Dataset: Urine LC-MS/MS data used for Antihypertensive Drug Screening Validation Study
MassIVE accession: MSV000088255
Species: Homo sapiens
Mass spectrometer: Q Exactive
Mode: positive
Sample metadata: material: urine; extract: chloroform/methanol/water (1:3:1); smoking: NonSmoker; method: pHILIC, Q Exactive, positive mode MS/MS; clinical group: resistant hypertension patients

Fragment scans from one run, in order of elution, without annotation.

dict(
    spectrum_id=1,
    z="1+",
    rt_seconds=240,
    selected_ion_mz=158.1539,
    mz=[53.0023, 57.0701, 102.0911, 138.8962, 158.1548],
    intensity=[2, 17, 37, 1, 100]
)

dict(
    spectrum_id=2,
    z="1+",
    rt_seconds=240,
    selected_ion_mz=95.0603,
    mz=[53.9978, 54.0343, 55.9488, 67.0544, 95.0601],
    intensity=[100, 66, 1, 8, 18]
)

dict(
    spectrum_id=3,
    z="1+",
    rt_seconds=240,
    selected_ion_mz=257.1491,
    mz=[53.0026, 56.0499, 67.0544, 69.0699, 79.0544, 81.0696, 83.0607, 84.0445, 91.0543, 95.0855, 97.0647, 114.0908, 116.0710, 128.0616, 143.0810, 144.0651, 161.0927, 161.1315, 212.0958, 225.1239, 240.1969, 257.1525],
    intensity=[2, 10, 5, 17, 2, 2, 16, 100, 4, 1, 2, 8, 5, 1, 13, 94, 5, 4, 2, 1, 2, 4]
)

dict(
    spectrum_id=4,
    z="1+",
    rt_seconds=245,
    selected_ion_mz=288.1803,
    mz=[53.0389, 55.0547, 69.0699, 79.0546, 81.0703, 91.0541, 105.0702, 109.0655, 115.0542, 119.0855, 133.0654, 135.0809, 137.0593, 151.0741, 175.1120, 189.1276, 193.1222, 207.1395, 217.1234, 229.1236, 235.1336, 253.1437],
    intensity=[11, 7, 24, 22, 11, 30, 20, 12, 13, 17, 13, 33, 11, 30, 12, 17, 13, 12, 24, 12, 100, 71]
)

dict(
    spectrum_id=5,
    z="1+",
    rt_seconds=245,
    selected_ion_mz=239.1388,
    mz=[55.0547, 61.0108, 67.0545, 80.0491, 82.0652, 84.0810, 85.0650, 91.0543, 95.0495, 105.0702, 106.0650, 117.0702, 118.0652, 119.0731, 121.0646, 127.0751, 134.0962, 143.0520, 191.8808, 193.1329, 197.1285, 239.1375],
    intensity=[3, 6, 11, 8, 3, 22, 18, 5, 3, 3, 4, 3, 2, 4, 3, 9, 100, 3, 3, 6, 24, 13]
)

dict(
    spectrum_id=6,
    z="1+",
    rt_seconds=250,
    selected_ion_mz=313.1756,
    mz=[56.0498, 67.0544, 79.0543, 81.0696, 83.0599, 84.0444, 84.0810, 91.0543, 93.0700, 101.0713, 102.0547, 105.0702, 107.0856, 129.0650, 130.0501, 131.0860, 147.0763, 149.0971, 167.1070, 184.1336, 268.1555, 313.1786],
    intensity=[12, 4, 15, 29, 15, 100, 5, 9, 5, 4, 12, 9, 8, 24, 49, 5, 16, 15, 13, 16, 8, 4]
)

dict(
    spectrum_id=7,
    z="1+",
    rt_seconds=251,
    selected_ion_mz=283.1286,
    mz=[56.0497, 67.0544, 79.0538, 81.0696, 83.0600, 84.0445, 91.0545, 93.0700, 94.0416, 95.0486, 95.0855, 101.0713, 105.0692, 109.0644, 109.1012, 119.0855, 129.0650, 130.0500, 137.0592, 137.0959, 147.0765, 154.0862],
    intensity=[9, 19, 8, 8, 10, 87, 19, 7, 10, 3, 10, 2, 2, 100, 5, 7, 13, 70, 41, 17, 20, 14]
)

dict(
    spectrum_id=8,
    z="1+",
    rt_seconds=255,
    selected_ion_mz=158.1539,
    mz=[53.0023, 57.0702, 59.0494, 70.0650, 96.0881, 98.0961, 102.0911, 158.1531],
    intensity=[2, 20, 7, 2, 1, 16, 34, 100]
)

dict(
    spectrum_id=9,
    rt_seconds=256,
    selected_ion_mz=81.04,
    mz=[53.9978, 54.0343],
    intensity=[35, 100]
)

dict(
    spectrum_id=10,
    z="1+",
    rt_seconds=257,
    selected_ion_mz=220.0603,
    mz=[62.9291, 65.0387, 84.0805, 89.0382, 91.0545, 116.0498, 117.0572, 118.0654, 119.0485, 128.0493, 145.0278, 145.0526, 146.0603, 160.0390, 162.0551, 173.0474, 174.0553, 185.1172, 187.8829, 192.0650, 196.8825, 220.0596],
    intensity=[4, 3, 5, 21, 30, 16, 15, 45, 3, 2, 3, 3, 41, 5, 3, 5, 44, 4, 11, 72, 4, 100]
)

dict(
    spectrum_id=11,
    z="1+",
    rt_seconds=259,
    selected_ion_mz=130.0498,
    mz=[56.0498, 71.0606, 84.0444, 130.0502],
    intensity=[5, 3, 100, 14]
)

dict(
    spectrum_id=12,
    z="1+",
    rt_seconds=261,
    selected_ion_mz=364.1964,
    mz=[53.0390, 55.0547, 57.0338, 67.0544, 69.0701, 71.0129, 73.0283, 79.0545, 81.0696, 85.0285, 91.0543, 93.0700, 95.0126, 95.0854, 105.0701, 107.0855, 113.0235, 131.0333, 135.1167, 141.0177, 153.1276, 159.0278],
    intensity=[9, 6, 4, 12, 5, 5, 7, 13, 13, 21, 37, 76, 16, 34, 11, 100, 5, 4, 93, 23, 72, 5]
)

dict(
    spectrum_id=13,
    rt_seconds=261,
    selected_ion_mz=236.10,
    mz=[53.0389, 55.0543, 62.9294, 64.9275, 75.0266, 109.0289, 115.0756, 118.0324, 152.0711, 170.0800, 171.8690, 189.8822, 194.8880, 195.0869, 199.8770, 200.0728, 201.0669, 212.8978, 218.0851],
    intensity=[3, 2, 24, 23, 33, 8, 5, 1, 25, 1, 6, 100, 2, 2, 1, 3, 1, 55, 3]
)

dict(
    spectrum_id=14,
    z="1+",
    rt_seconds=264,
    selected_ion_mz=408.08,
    mz=[126.0459, 139.0546, 140.0492, 140.0618, 149.0157, 152.0620, 161.0144, 166.0647, 167.0718, 168.0572, 173.0145, 175.0305, 200.0265, 228.0214, 229.0282, 230.0372, 258.0307, 286.0278, 304.0369, 332.0696, 362.0406, 408.0839],
    intensity=[15, 20, 5, 9, 7, 9, 4, 10, 24, 6, 6, 9, 5, 4, 6, 64, 100, 79, 91, 9, 21, 20]
)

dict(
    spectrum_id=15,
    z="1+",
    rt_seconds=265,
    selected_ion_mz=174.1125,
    mz=[53.0023, 55.0547, 56.0498, 57.0700, 69.0700, 71.0492, 72.0445, 75.0265, 85.0650, 86.0604, 86.0967, 87.0441, 90.0548, 100.0394, 100.0755, 115.0952, 128.0493, 128.1068, 132.1023, 146.0602, 150.8759, 156.1014],
    intensity=[1, 1, 1, 2, 15, 1, 3, 2, 1, 29, 100, 1, 3, 6, 16, 1, 3, 33, 17, 11, 1, 9]
)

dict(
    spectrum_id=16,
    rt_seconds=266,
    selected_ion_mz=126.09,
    mz=[69.0335, 70.0651, 98.0602, 126.0917],
    intensity=[10, 20, 69, 100]
)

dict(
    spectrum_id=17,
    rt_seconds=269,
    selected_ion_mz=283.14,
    mz=[55.0183, 56.0498, 72.0444, 79.0545, 83.0607, 84.0444, 84.0810, 91.0543, 93.0446, 109.0644, 110.0716, 111.0553, 114.0553, 122.0715, 130.0498, 137.0589, 147.0768, 165.0547, 170.0923, 223.1189, 251.1127, 283.1400],
    intensity=[6, 6, 9, 2, 17, 14, 5, 5, 11, 19, 100, 2, 8, 2, 11, 8, 2, 2, 51, 9, 2, 13]
)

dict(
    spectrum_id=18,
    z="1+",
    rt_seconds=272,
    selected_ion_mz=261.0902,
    mz=[55.0180, 56.0498, 58.9952, 68.0497, 70.0650, 76.0212, 84.0445, 85.0108, 85.0286, 86.0317, 86.0960, 91.0544, 98.0602, 122.0269, 130.0503, 130.0657, 156.0464, 164.0377, 173.0751, 197.1296, 202.0518, 219.0814],
    intensity=[35, 3, 6, 5, 16, 4, 18, 8, 16, 6, 3, 5, 100, 14, 14, 7, 3, 9, 8, 10, 24, 8]
)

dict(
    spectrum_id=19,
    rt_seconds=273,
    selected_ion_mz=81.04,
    mz=[53.9977, 54.0343],
    intensity=[36, 100]
)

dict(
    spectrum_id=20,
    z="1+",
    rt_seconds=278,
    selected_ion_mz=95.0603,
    mz=[53.9977, 54.0343, 67.0289, 68.0497, 77.9123, 95.0601],
    intensity=[100, 65, 3, 3, 2, 35]
)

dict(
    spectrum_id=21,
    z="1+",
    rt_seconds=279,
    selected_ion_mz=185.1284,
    mz=[69.0337, 70.0650, 98.0602, 100.0755, 125.1077, 126.0916, 143.1184, 185.1289],
    intensity=[6, 13, 53, 7, 17, 100, 9, 18]
)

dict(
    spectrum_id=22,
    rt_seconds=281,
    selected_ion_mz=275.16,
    mz=[55.0548, 56.0498, 61.0108, 67.0544, 70.0650, 79.0545, 83.0607, 83.0851, 84.0445, 84.0810, 85.0286, 101.0713, 104.0530, 111.0810, 116.0709, 128.1070, 129.0654, 130.0501, 147.0770, 230.1004, 234.0776, 257.1487],
    intensity=[24, 17, 21, 6, 71, 5, 16, 11, 100, 25, 16, 13, 6, 62, 72, 6, 21, 58, 39, 7, 13, 16]
)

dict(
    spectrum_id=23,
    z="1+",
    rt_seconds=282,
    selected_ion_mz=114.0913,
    mz=[55.0543, 58.0290, 58.0655, 69.0335, 69.0699, 70.0650, 72.0806, 79.0538, 86.0597, 86.0710, 86.0960, 96.0639, 96.0809, 104.0822, 114.0911],
    intensity=[2, 6, 1, 1, 2, 16, 4, 1, 4, 2, 1, 1, 2, 1, 100]
)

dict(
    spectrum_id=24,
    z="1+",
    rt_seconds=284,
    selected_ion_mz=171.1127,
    mz=[55.0543, 56.0497, 57.0575, 72.0445, 72.0804, 79.0544, 81.0696, 84.0445, 84.0809, 89.0710, 98.0601, 100.1124, 108.0804, 110.0838, 114.0911, 116.0580, 125.1077, 126.0919, 130.0503, 142.0865, 154.0860, 171.1134],
    intensity=[5, 6, 10, 13, 1, 2, 1, 55, 8, 6, 2, 2, 8, 1, 3, 5, 100, 9, 28, 4, 6, 91]
)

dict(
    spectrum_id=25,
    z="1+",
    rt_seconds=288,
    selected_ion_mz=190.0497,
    mz=[55.0179, 89.0381, 97.0648, 102.0547, 116.0498, 130.0658, 134.0595, 162.0551, 190.0486],
    intensity=[2, 18, 1, 1, 26, 7, 4, 100, 45]
)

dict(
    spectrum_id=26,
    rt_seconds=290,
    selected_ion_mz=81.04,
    mz=[53.9978, 54.0344],
    intensity=[30, 100]
)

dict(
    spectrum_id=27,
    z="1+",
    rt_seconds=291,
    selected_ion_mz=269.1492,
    mz=[54.0342, 55.0547, 56.0498, 67.0544, 79.0545, 81.0447, 81.0696, 83.0600, 84.0444, 84.0810, 85.0286, 91.0544, 95.0855, 101.0714, 110.0718, 122.0712, 123.0807, 129.0655, 130.0500, 140.1075, 147.0766, 269.1497],
    intensity=[7, 8, 8, 28, 7, 55, 10, 8, 100, 7, 7, 10, 51, 14, 10, 51, 38, 9, 67, 8, 30, 10]
)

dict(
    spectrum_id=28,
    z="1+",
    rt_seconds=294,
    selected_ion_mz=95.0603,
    mz=[53.9977, 54.0343, 56.0593, 66.0401, 67.0294, 67.9369, 68.0496, 95.0601],
    intensity=[100, 58, 2, 2, 2, 2, 3, 36]
)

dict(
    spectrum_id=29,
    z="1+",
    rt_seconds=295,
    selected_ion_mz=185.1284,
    mz=[68.0496, 69.0334, 70.0650, 98.0600, 100.0752, 125.1075, 126.0914, 143.1184, 149.0419, 167.0537, 185.1288],
    intensity=[1, 7, 13, 59, 5, 19, 100, 11, 3, 3, 22]
)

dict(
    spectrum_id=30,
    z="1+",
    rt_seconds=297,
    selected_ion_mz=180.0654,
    mz=[51.0231, 53.0391, 77.0385, 95.0489, 105.0335, 114.0911, 121.9667, 129.0653, 130.0501, 147.0768, 180.0653],
    intensity=[2, 21, 2, 5, 100, 1, 3, 4, 15, 1, 2]
)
